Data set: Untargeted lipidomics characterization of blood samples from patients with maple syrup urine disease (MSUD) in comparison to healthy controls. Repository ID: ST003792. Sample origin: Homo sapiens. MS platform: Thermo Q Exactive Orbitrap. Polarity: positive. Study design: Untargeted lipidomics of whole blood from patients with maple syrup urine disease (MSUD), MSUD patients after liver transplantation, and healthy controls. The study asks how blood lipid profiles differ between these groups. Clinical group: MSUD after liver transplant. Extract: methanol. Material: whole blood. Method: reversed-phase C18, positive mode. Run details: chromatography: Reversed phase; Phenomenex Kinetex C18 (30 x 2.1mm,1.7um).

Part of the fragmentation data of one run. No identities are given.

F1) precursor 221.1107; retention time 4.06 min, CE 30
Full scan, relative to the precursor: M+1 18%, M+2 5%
113.0239	20
156.8526	9
157.9129	11
221.1109	100

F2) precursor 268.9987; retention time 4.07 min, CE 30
104.9929	100
127.1114	7
147.0383	6
165.1893	7
223.1808	22

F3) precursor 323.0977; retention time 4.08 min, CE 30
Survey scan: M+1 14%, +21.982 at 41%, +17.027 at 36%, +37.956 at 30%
54.4278	24
58.6328	24
58.7187	27
61.7823	24
64.8584	22
67.8237	23
91.5531	100
96.1342	25
140.1252	27
165.4345	27

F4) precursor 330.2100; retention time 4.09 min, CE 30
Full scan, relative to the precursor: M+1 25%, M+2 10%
60.0195	74
130.9070	100
168.9283	90
184.9497	97

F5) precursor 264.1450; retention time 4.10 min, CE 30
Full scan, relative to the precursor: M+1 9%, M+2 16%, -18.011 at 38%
56.9593	23
57.0026	23
61.9942	24
82.0108	26
116.0534	56
162.0676	55
172.1161	100
241.8811	31

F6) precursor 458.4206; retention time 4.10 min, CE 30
59.0613	44
74.9507	14
88.1128	100
184.9753	17

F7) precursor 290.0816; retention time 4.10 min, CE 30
55.6614	8
61.2263	8
71.2216	8
75.4433	10
79.8245	8
80.1223	8
91.5528	33
169.0859	11
205.9880	100

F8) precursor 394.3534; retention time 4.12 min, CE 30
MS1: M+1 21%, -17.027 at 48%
89.0606	61
204.8191	49
209.1177	100
289.9351	52
347.0077	44

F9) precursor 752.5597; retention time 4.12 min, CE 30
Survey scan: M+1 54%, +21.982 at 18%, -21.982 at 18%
86.9031	55
88.1128	100
434.9521	71
600.9691	74

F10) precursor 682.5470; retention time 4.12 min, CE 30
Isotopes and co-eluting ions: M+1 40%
61.9455	69
67.9810	80
72.9656	80
97.9872	73
161.8679	80
222.0627	100
310.0555	83
360.0735	91
627.4988	85

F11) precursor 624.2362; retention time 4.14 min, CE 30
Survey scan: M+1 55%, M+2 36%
67.0923	23
81.0550	25
88.1121	24
167.0565	41
177.8013	29
225.0428	47
239.0949	100
260.3067	30
299.0630	43
490.8769	31

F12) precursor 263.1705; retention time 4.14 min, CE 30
119.0196	100
130.9203	21
137.0300	27
149.1924	19
161.0659	48
179.0767	55
194.8667	19

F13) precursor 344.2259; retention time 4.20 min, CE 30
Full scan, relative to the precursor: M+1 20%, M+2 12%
84.9059	3
88.0764	4
89.0610	3
142.0934	3
148.8900	3
164.1556	3
241.2348	8
284.2950	100
284.3267	3

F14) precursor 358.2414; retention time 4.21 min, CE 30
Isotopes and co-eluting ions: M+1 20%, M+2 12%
52.8546	14
53.8673	16
62.0831	15
67.9609	16
91.5522	100
349.8835	20

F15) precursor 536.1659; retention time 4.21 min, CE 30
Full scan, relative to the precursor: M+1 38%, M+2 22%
125.0919	38
144.1033	39
299.0617	100
377.4026	39
528.8849	47

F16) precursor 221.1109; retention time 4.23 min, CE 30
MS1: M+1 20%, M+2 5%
93.9487	6
107.0567	7
113.0238	29
126.8285	7
161.0445	17
166.8646	6
221.1109	100

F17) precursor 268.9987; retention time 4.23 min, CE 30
102.1280	11
104.9929	100
186.9954	10
223.1812	30

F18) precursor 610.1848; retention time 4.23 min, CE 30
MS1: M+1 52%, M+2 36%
167.0567	80
372.8145	96
439.4852	96
530.6038	100

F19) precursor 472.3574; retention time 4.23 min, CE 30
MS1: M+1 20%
59.0613	100
64.9020	26
88.1129	53
102.1283	78
368.2480	30

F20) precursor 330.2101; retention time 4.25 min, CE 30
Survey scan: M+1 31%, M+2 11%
52.9926	86
113.1157	90
176.8556	99
260.2787	100

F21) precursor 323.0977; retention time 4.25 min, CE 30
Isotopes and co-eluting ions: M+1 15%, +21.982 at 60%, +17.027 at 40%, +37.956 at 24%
50.5756	55
50.7415	44
59.2776	51
75.8713	59
77.6603	56
91.5525	100
120.1751	77
126.7953	72
198.5187	63
241.4404	65
312.5892	72

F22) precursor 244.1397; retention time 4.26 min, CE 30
54.9505	14
101.0091	31
116.1557	16
119.0194	100
137.0293	52
142.0351	59
160.0453	33
161.0660	67
179.0763	71
226.1797	33

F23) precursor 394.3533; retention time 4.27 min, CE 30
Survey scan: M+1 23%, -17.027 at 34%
85.0350	49
85.1024	54
86.0381	44
86.9602	45
89.0605	74
97.0903	52
126.0676	56
133.0860	86
209.1164	100

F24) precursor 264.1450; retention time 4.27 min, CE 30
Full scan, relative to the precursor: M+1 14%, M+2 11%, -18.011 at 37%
116.0532	100
119.0192	62
120.0206	52
162.0432	89
172.1154	67
180.0802	36
195.0431	46

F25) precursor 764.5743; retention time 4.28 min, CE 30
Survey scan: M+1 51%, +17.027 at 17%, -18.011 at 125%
93.0851	14
102.1282	100
215.1545	15
656.3074	22
674.3241	17
703.8736	19

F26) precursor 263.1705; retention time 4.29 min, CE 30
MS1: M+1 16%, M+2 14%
52.9491	10
53.0669	9
77.9370	11
96.0913	12
101.0094	13
119.0190	100
137.0295	41
161.0423	26
161.0663	81
179.0764	68

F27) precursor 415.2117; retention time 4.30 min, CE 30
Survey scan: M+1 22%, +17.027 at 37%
59.0612	19
93.9131	11
119.0863	100
134.1336	12

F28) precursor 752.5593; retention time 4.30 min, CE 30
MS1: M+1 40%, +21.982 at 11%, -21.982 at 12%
62.3219	49
64.4142	50
70.2783	53
88.1128	94
89.5237	57
91.5504	90
91.5554	100
160.9785	62

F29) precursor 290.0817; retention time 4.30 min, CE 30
61.8238	14
83.1532	14
91.5515	20
205.9872	100
246.0160	17

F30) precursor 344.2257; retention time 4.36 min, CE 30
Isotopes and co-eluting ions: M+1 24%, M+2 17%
88.0764	6
175.9874	4
240.2330	5
241.2363	10
284.2658	5
284.2946	100
309.1765	4

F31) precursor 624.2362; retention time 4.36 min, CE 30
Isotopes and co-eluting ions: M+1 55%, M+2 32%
63.0060	23
125.8626	30
167.0551	32
225.0433	57
239.0946	100
299.0604	44
320.3042	34
392.1557	32
416.9204	31

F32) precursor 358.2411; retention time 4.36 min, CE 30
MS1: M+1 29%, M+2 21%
88.1134	67
105.9569	74
113.9953	84
283.7803	100

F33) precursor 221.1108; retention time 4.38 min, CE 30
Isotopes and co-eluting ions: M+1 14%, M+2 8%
64.9541	5
97.0286	9
113.0237	34
161.0446	19
221.1106	100

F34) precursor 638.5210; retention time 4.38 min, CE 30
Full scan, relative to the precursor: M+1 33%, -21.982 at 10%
86.1109	70
102.1280	100
266.0654	92
275.0260	85
419.4014	85
604.3100	100

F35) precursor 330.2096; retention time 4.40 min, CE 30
75.6204	26
91.5522	100
91.5573	31
234.0458	28
279.7023	29

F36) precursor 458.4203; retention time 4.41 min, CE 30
59.0612	63
74.8314	16
88.1128	100
91.5556	21
104.1601	15
301.6126	18

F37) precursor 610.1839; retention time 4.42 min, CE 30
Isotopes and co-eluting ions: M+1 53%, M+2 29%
55.9781	27
91.0580	66
237.0919	41
239.0960	47
355.0695	100

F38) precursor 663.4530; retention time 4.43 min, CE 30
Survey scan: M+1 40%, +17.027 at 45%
54.0705	76
67.8945	63
91.0618	70
100.0790	69
103.1335	68
142.9911	66
203.2111	65
336.0493	82
358.8965	81
551.3308	100
594.1390	74

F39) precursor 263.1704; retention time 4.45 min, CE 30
90.0619	12
98.9197	13
119.0192	92
137.0294	45
139.1487	13
155.8332	13
160.0461	15
161.0404	13
161.0660	100
179.0759	90
194.8613	12
260.7089	12

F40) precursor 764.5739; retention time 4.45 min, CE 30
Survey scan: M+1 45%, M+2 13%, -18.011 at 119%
63.0515	14
102.1281	100
215.1208	14
345.9663	18
362.3424	14
475.4781	16
500.8581	15

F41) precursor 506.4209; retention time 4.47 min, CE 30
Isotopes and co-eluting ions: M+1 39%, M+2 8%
51.4564	8
64.8407	10
78.7334	11
80.0619	9
88.1129	100
88.3342	11
91.5522	34
91.7374	10
347.6001	14

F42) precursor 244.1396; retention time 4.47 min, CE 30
61.0384	12
119.0193	100
137.0296	44
142.0350	59
159.9192	16
161.0662	72
179.0765	53

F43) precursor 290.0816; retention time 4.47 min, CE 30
116.9227	11
187.0609	11
205.9878	100
246.0192	18
248.0336	14

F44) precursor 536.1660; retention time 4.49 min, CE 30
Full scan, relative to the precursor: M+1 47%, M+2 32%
76.8765	28
107.8947	30
167.0560	38
199.2523	31
299.0615	100
408.3889	35

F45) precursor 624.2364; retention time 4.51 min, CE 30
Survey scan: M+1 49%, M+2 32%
225.0435	65
239.0951	100
246.8231	45
299.0584	51
303.0204	43
326.6960	39
329.6671	38
345.8388	43
354.9754	43
373.8332	40
476.9370	38
498.0084	38
563.8633	43

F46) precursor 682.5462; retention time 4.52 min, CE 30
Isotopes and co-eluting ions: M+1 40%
71.7376	74
73.1146	71
91.5553	93
115.5639	100
218.6837	85
224.3822	74
269.5664	92
438.0215	82
542.3195	79

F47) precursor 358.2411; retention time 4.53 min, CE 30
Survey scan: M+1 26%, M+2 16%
58.1915	60
58.8459	72
76.2358	71
91.5548	100
104.3145	84
132.3947	77
137.0017	83
176.2545	90
183.7791	93
190.0221	78

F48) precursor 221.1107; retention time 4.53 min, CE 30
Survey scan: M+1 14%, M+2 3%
69.0343	10
97.0291	9
113.0235	42
161.0438	23
221.1105	100

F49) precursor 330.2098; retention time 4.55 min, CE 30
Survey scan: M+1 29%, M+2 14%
71.4802	96
78.1245	77
90.1730	77
91.5512	94
201.9919	93
215.9845	82
264.5193	100

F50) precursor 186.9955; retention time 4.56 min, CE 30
83.0860	30
88.0222	100
104.9926	63
127.0753	29

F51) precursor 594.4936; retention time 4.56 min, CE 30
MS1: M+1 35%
53.9791	46
76.0217	56
87.9778	53
89.0606	100
119.0587	54
293.7745	57
298.9771	64
299.0151	72
506.2410	65

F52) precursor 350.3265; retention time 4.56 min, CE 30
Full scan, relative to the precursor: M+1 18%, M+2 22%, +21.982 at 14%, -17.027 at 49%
56.6543	40
67.6427	51
70.6277	44
103.8456	47
115.5589	58
123.4980	46
151.0971	100
164.9345	54
331.6678	57

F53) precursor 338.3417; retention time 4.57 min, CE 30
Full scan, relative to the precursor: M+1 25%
97.1015	48
101.0613	34
104.0794	52
135.1169	44
146.0763	35
158.1010	32
198.8927	35
338.3405	100

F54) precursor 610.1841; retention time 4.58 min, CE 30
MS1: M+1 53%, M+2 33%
166.1696	61
185.1954	64
188.9838	59
192.8334	61
355.0683	100
464.3907	78
584.1022	66

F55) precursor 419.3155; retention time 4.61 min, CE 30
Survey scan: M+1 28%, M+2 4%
57.0709	51
71.0864	100
85.1020	54
149.0235	57

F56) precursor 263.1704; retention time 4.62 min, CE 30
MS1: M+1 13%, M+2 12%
101.0093	16
119.0193	100
137.0297	44
161.0408	27
161.0660	91
179.0764	71

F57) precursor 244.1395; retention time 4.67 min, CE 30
51.9981	20
102.8914	24
119.0193	96
134.1680	26
137.0296	100
142.0349	69
160.0453	39
161.0661	71
179.0763	76

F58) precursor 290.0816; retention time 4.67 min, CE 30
50.9360	7
58.0731	9
94.9305	9
98.9163	9
118.8949	10
138.9524	10
187.9776	12
205.9880	100
246.0191	11

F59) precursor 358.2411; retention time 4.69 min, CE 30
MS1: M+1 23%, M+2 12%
93.0385	87
123.0056	100
148.1438	79
257.7431	96

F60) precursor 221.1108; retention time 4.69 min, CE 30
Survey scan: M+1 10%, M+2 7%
113.0237	45
161.0445	26
170.8195	9
221.1111	100
